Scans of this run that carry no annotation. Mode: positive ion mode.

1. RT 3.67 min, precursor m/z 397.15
No.|mz|I(rel)
1|333.135|100
2|361.131|95
3|315.123|89
4|379.144|79
5|397.151|70
6|287.128|65
7|269.117|56
8|333.097|52
9|227.107|52
10|343.118|52
11|379.104|50
12|273.112|50
13|243.101|47
14|245.118|46
15|297.112|45
16|241.123|43
17|259.097|42
18|203.107|40

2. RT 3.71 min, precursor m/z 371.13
No.|mz|I(rel)
1|307.118|100
2|289.107|98
3|335.113|92
4|261.112|75
5|353.121|66
6|243.101|57
7|201.091|52
8|173.096|51
9|215.107|51
10|245.118|48
11|271.096|47
12|247.095|46
13|317.102|43
14|189.091|40
15|233.117|40
16|219.102|40
17|289.143|39
18|203.107|37

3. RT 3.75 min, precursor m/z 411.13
No.|mz|I(rel)
1|393.119|100
2|393.161|94
3|347.113|93
4|329.139|92
5|375.108|82
6|411.129|78
7|301.107|76
8|329.102|72
9|375.146|72
10|311.127|55
11|365.124|54
12|255.102|52
13|273.112|52
14|357.135|51
15|319.118|51
16|347.151|50
17|301.143|49
18|257.116|48

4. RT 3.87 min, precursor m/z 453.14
No.|mz|I(rel)
1|453.137|100
2|435.120|93
3|371.109|78
4|389.119|76
5|447.347|73
6|417.166|71
7|435.173|68
8|417.118|61
9|343.118|57
10|325.106|54
11|311.126|54
12|389.169|52
13|329.139|51
14|399.147|50
15|371.154|48
16|353.139|44
17|325.144|43
18|211.113|43

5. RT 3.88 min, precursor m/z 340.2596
No.|mz|I(rel)
1|340.260|100
2|322.249|69
3|213.196|34
4|100.112|33
5|196.170|12
6|209.165|8
7|114.091|7
8|226.192|7
9|322.130|7
10|180.139|4
11|210.150|4
12|223.145|4
13|276.125|3
14|304.120|3
15|126.091|3
16|83.086|3
17|294.134|3
18|117.139|2

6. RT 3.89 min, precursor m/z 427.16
No.|mz|I(rel)
1|345.134|100
2|391.143|93
3|363.144|76
4|409.156|74
5|299.127|70
6|363.106|63
7|327.122|61
8|373.129|60
9|345.097|50
10|317.138|49
11|257.120|44
12|317.102|41
13|391.102|39
14|271.098|39
15|273.112|38
16|215.107|37
17|281.116|37
18|185.096|37

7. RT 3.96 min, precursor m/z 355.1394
No.|mz|I(rel)
1|319.118|100
2|337.130|92
3|291.123|92
4|273.113|72
5|245.117|68
6|203.107|55
7|231.102|54
8|309.135|49
9|301.107|48
10|217.122|45
11|227.107|41
12|173.096|38
13|249.112|35
14|319.154|35
15|229.122|34
16|187.112|33
17|189.091|32
18|277.108|32

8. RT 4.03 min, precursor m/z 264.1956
No.|mz|I(rel)
1|264.196|100
2|121.101|20
3|124.112|9
4|107.086|7
5|98.097|6
6|149.096|6
7|167.107|6
8|246.112|4
9|123.117|3
10|220.206|3
11|218.117|2
12|246.186|2
13|232.145|1
14|246.150|1
15|246.075|1
16|204.101|1
17|93.070|1
18|96.081|1

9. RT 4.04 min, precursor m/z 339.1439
No.|mz|I(rel)
1|321.137|100
2|275.128|93
3|257.117|76
4|303.123|76
5|229.122|66
6|215.107|59
7|275.092|55
8|293.141|54
9|187.112|54
10|247.096|50
11|173.096|50
12|321.098|50
13|201.091|48
14|293.102|45
15|229.086|41
16|159.117|40
17|203.107|39
18|285.112|37

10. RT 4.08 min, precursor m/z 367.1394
No.|mz|I(rel)
1|287.128|100
2|333.134|98
3|305.138|94
4|351.146|81
5|305.102|77
6|259.133|66
7|315.122|63
8|351.108|62
9|231.102|60
10|241.123|54
11|323.113|54
12|203.106|51
13|287.092|50
14|259.097|50
15|245.118|49
16|215.107|48
17|173.096|48
18|333.096|48

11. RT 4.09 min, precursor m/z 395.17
No.|mz|I(rel)
1|331.118|100
2|377.125|99
3|395.176|94
4|349.130|78
5|359.114|72
6|313.144|70
7|377.164|68
8|285.112|68
9|313.107|64
10|359.151|61
11|331.155|59
12|257.117|56
13|303.122|55
14|285.148|50
15|241.122|48
16|341.139|43
17|227.107|41
18|271.098|39

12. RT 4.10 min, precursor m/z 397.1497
No.|mz|I(rel)
1|333.134|100
2|315.122|88
3|379.139|85
4|361.130|72
5|287.128|71
6|351.146|58
7|269.117|51
8|397.148|50
9|273.112|46
10|241.122|44
11|297.112|42
12|343.119|39
13|271.133|39
14|245.118|38
15|199.112|37
16|215.107|36
17|333.097|36
18|319.118|34

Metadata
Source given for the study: environmental samples
MS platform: Q Exactive
Study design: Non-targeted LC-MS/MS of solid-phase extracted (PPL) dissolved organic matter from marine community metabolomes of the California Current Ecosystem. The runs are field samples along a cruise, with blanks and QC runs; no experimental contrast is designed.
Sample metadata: extract: PPL solid-phase extraction, methanol elution; material: seawater dissolved organic matter; latitude and longitude as deposited: 34.85 N, 121.43 W; method: C18 reverse phase, positive ESI, Q Exactive
Title: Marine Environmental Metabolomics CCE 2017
